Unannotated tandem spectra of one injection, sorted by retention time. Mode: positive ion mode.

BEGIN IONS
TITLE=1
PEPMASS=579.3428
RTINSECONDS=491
263.001 100
180.993 50
235.005 37
244.990 16
319.065 13
219.010 9
264.004 9
199.004 9
152.998 9
449.203 8
237.057 8
216.995 7
162.982 7
393.140 5
577.415 4
337.078 4
375.129 4
291.069 4
END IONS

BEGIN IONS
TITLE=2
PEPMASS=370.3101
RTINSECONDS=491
370.310 100
368.433 65
368.222 17
END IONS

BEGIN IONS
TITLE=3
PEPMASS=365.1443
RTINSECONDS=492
365.144 100
363.384 10
243.104 7
363.217 3
105.036 2
163.081 2
END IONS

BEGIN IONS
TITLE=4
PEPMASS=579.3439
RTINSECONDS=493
263.001 100
180.994 46
235.006 33
244.991 20
319.065 12
264.005 9
219.010 9
237.058 9
216.994 8
162.982 8
199.005 8
152.998 7
449.206 7
393.140 5
375.129 5
281.012 4
293.122 3
291.070 3
END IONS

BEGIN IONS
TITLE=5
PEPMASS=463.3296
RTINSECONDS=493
463.327 100
165.094 58
461.331 34
205.125 16
427.369 12
166.096 11
149.099 11
163.115 9
191.112 8
231.141 7
428.375 6
232.146 6
109.103 5
177.095 5
203.110 4
219.138 4
135.119 4
173.134 4
END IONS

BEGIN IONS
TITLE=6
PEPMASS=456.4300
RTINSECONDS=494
456.429 100
199.029 52
454.417 50
369.364 40
340.284 30
341.291 29
161.136 28
123.120 25
427.403 23
147.118 20
175.153 20
417.343 20
109.104 20
127.043 17
149.135 17
454.361 17
453.335 16
121.104 14
END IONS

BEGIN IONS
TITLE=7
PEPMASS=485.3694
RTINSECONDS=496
485.367 100
483.358 8
483.395 8
482.291 4
443.321 2
154.091 1
END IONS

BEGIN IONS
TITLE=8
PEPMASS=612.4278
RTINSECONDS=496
612.428 100
609.420 7
609.921 3
609.346 3
610.358 2
610.427 2
610.583 2
117.092 2
609.864 1
317.178 1
175.136 1
597.463 1
180.994 1
265.123 1
267.160 1
447.295 1
608.902 1
315.111 1
END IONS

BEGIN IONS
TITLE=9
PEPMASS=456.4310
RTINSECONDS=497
456.435 100
427.405 32
454.411 31
369.355 29
135.120 26
161.136 23
147.118 22
454.338 19
428.402 18
453.357 17
149.139 16
175.152 16
109.103 16
95.087 15
453.531 15
370.366 13
133.106 13
453.326 13
END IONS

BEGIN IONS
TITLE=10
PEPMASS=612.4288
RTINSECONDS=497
612.429 100
609.426 3
609.923 2
609.366 1
610.416 1
610.575 1
117.092 1
315.100 1
269.141 1
179.071 1
561.257 1
609.863 1
610.517 1
389.254 1
180.994 1
317.173 1
389.178 1
267.162 1
END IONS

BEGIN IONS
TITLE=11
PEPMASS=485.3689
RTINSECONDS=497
485.363 100
483.362 12
483.400 10
483.319 8
482.423 4
482.337 3
443.333 3
161.138 3
135.080 2
149.136 2
END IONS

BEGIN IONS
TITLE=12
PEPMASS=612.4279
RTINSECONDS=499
612.428 100
609.421 2
609.926 1
610.422 1
609.346 1
117.093 1
315.104 1
179.072 1
283.272 1
561.258 1
269.141 1
447.300 1
END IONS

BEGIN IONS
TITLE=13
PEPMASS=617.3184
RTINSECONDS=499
617.320 100
613.933 50
540.017 41
315.103 32
614.440 26
269.141 23
615.452 22
477.999 17
179.072 15
558.028 15
259.038 14
389.177 12
561.258 12
613.436 12
415.982 8
393.980 8
476.006 8
275.036 8
END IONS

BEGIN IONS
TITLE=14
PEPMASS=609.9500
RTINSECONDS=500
607.424 100
117.093 71
608.427 68
175.137 61
267.158 47
563.388 33
233.176 29
115.077 27
505.350 26
157.109 25
389.256 25
447.298 25
209.063 24
283.272 24
337.113 23
215.143 23
606.430 22
305.302 18
END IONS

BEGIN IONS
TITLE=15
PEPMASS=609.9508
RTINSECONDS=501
607.434 100
117.093 55
608.411 52
175.137 44
505.347 44
389.257 39
233.180 34
447.302 33
371.245 29
186.130 26
563.387 26
215.132 25
331.218 24
313.205 18
332.220 18
417.247 16
END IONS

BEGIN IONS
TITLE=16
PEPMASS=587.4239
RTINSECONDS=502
587.426 100
585.442 26
397.229 9
411.370 7
584.416 5
261.133 4
143.036 4
379.216 3
189.043 3
323.150 3
117.092 3
317.179 3
533.262 2
583.892 2
227.094 2
535.309 2
365.143 2
324.154 2
END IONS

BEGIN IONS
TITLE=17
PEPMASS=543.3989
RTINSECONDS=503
543.399 100
541.419 22
337.112 14
233.080 4
251.058 4
505.304 3
217.107 3
540.388 3
540.464 3
338.117 2
499.352 2
483.359 2
133.104 2
107.089 2
541.299 2
325.135 2
261.112 2
END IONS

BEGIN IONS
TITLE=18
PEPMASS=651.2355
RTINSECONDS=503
337.113 100
338.116 22
648.487 13
648.444 12
648.942 9
649.448 9
647.484 5
339.118 2
612.425 2
519.270 1
END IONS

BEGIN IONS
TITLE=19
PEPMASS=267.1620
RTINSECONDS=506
267.162 100
249.152 21
265.146 12
126.036 5
END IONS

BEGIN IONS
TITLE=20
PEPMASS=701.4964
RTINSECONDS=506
701.497 100
699.469 3
698.476 3
365.143 3
699.516 3
184.078 2
697.975 2
337.112 1
698.432 1
699.993 1
699.899 1
438.296 1
698.727 1
698.942 1
261.114 1
117.093 1
310.292 1
554.383 1
END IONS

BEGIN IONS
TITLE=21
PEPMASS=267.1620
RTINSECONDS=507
267.162 100
265.149 17
249.151 16
215.027 5
END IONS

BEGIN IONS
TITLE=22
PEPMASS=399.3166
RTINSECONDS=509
399.316 100
397.295 8
97.066 4
END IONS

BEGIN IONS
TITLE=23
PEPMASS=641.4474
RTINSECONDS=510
641.450 100
639.433 3
325.208 2
305.163 2
337.110 2
638.425 2
117.092 1
639.928 1
175.134 1
638.934 1
638.530 1
326.208 1
338.108 1
306.173 1
331.213 1
233.181 1
END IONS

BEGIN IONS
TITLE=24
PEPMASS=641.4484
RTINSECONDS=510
641.450 100
639.441 2
337.112 2
325.205 2
305.162 1
638.436 1
117.093 1
638.936 1
638.540 1
175.135 1
639.916 1
338.115 1
END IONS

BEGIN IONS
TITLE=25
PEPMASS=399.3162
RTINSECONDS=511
399.316 100
397.306 9
95.087 4
145.105 3
END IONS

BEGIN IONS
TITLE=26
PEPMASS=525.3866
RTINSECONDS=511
525.388 100
523.369 19
522.438 6
523.443 4
522.360 3
211.098 2
523.607 2
313.277 2
522.617 2
337.116 1
267.124 1
81.071 1
483.352 1
END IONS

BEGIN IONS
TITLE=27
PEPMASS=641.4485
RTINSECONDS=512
641.449 100
639.434 1
305.163 1
117.093 1
325.201 1
337.109 1
175.137 1
233.179 1
638.440 1
447.304 1
END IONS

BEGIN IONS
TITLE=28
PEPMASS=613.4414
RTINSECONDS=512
613.441 100
611.417 41
611.920 24
610.576 4
561.378 3
610.338 3
610.447 3
611.582 3
611.340 3
611.062 3
317.181 3
561.893 3
610.910 2
337.114 2
166.126 2
611.534 2
115.089 2
545.348 2
END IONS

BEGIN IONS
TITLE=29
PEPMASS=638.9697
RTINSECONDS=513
637.455 100
637.423 95
117.094 86
337.108 85
325.203 85
389.259 72
447.301 69
636.499 63
175.135 50
621.429 49
635.443 49
563.386 47
305.161 44
331.215 41
636.446 40
636.413 40
505.344 37
635.500 33
END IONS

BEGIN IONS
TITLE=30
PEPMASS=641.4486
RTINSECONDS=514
641.448 100
117.093 1
389.257 1
505.344 1
563.387 1
325.204 1
447.301 1
END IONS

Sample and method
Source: Homo sapiens
MS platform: impact
Study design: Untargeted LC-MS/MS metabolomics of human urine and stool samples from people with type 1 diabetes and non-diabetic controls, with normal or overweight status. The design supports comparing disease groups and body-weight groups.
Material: Stool
Method: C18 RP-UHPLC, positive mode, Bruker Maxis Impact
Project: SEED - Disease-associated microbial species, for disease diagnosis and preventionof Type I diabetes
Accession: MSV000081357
